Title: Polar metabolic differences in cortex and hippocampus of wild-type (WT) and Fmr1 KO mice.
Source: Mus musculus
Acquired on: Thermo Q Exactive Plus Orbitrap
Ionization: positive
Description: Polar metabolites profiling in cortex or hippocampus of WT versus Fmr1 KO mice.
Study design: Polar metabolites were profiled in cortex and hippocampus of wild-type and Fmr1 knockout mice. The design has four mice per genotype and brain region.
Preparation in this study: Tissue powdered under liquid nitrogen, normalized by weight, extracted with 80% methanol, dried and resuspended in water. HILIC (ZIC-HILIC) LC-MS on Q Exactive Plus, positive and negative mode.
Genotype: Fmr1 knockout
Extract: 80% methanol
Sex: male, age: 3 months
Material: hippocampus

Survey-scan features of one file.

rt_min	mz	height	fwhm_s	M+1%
0.07	146.980	5.0e6	10	5
0.07	103.956	1.4e6	6	-
0.22	74.097	8.5e6	17	-
0.24	171.149	1.2e7	9	-
0.24	144.982	1.0e7	6	-
0.24	158.096	9.0e6	7	-
0.29	98.985	1.3e6	60	-
0.37	158.096	4.1e6	7	-
0.49	158.096	5.4e6	9	-
0.61	171.149	9.7e6	61	-
0.61	123.055	1.7e6	26	-
0.61	104.071	1.1e6	51	-
0.63	144.982	8.6e6	10	-
0.63	158.096	7.0e6	10	-
0.73	74.097	8.2e6	7	-
0.76	86.097	1.6e6	22	-
0.83	74.097	1.0e7	10	-
0.83	144.982	1.0e7	7	5
0.83	104.107	3.5e6	19	6
0.83	113.108	1.2e6	36	-
1.07	158.096	4.5e6	12	-
1.22	157.079	1.5e6	23	-
1.22	98.985	1.2e6	10	-
1.24	144.982	4.4e6	7	4
1.27	158.096	3.8e6	13	-
1.27	123.055	1.4e6	7	-
1.29	130.159	8.4e6	42	0
1.29	178.123	1.9e6	25	-
1.39	836.543	2.0e7	14	51
1.39	599.503	6.3e6	13	44
1.39	475.297	4.6e6	10	30
1.39	625.519	4.0e6	11	42
1.39	492.323	3.2e6	10	34
1.39	876.559	1.8e6	13	48
1.39	902.575	1.4e6	11	58
1.39	728.603	1.3e6	31	47
1.39	834.527	1.2e6	11	47
1.39	885.547	1.2e6	11	46
1.39	859.532	1.2e6	11	56
1.41	627.534	1.2e7	13	45
1.41	502.316	8.4e6	14	32
1.41	680.480	6.3e6	13	47
1.41	577.519	2.8e6	11	43
1.41	788.543	2.3e6	14	50
1.43	663.453	2.8e7	13	46
1.43	485.290	1.2e7	13	30
1.43	904.590	3.9e6	13	52
1.43	887.563	2.4e6	13	54
1.43	812.543	2.2e6	14	46
1.43	133.101	1.6e6	18	12
1.46	353.195	6.4e6	17	20
1.46	762.527	2.3e6	18	46
1.46	501.285	1.7e6	16	33
1.46	518.311	1.5e6	17	31
1.48	499.269	1.6e6	17	33
1.48	368.388	1.3e6	20	25
1.53	144.982	2.6e6	6	-
1.53	790.558	2.1e6	45	45
1.53	449.348	1.2e6	6	27
1.55	760.584	2.1e6	34	52
1.58	376.259	1.5e7	25	24
1.60	393.285	2.0e7	27	23
1.62	312.326	2.7e6	25	22
1.62	284.295	2.5e6	25	20
1.62	298.310	2.5e6	23	18
1.62	240.232	1.8e6	28	15
1.62	338.341	1.8e6	20	24
1.62	508.545	1.3e6	21	39
1.62	73.026	1.3e6	13	-
1.62	286.237	1.2e6	23	-
1.62	919.993	1.2e6	74	-
1.67	144.982	3.5e6	6	-
1.67	146.980	1.5e6	11	-
1.69	272.258	2.5e6	25	18
1.72	258.242	3.1e7	23	16
1.72	228.232	2.7e6	23	15
1.74	524.371	2.9e6	33	30
1.74	522.355	2.4e6	30	29
1.76	292.202	3.2e6	18	16
1.79	370.258	3.9e6	13	20
1.81	255.159	4.0e6	10	13
1.81	335.221	2.8e6	16	20
1.81	317.211	2.4e6	14	20
1.81	113.060	1.7e6	23	-
1.81	200.201	1.5e6	20	13
1.81	109.101	1.3e6	25	-
1.81	272.185	1.2e6	11	-
1.83	734.569	2.3e6	34	-
1.83	144.982	1.6e6	13	-
1.83	530.529	1.5e6	10	35
1.83	121.101	1.4e6	21	-
1.86	496.339	1.8e7	25	27
1.86	233.117	6.3e6	10	15
1.86	251.128	5.5e6	10	15
1.86	408.162	2.2e6	11	18
1.86	372.309	1.1e6	18	26
1.88	290.269	2.3e7	17	19
1.88	123.081	4.7e6	20	10
1.88	731.605	3.1e6	30	44
1.88	288.253	2.3e6	21	17
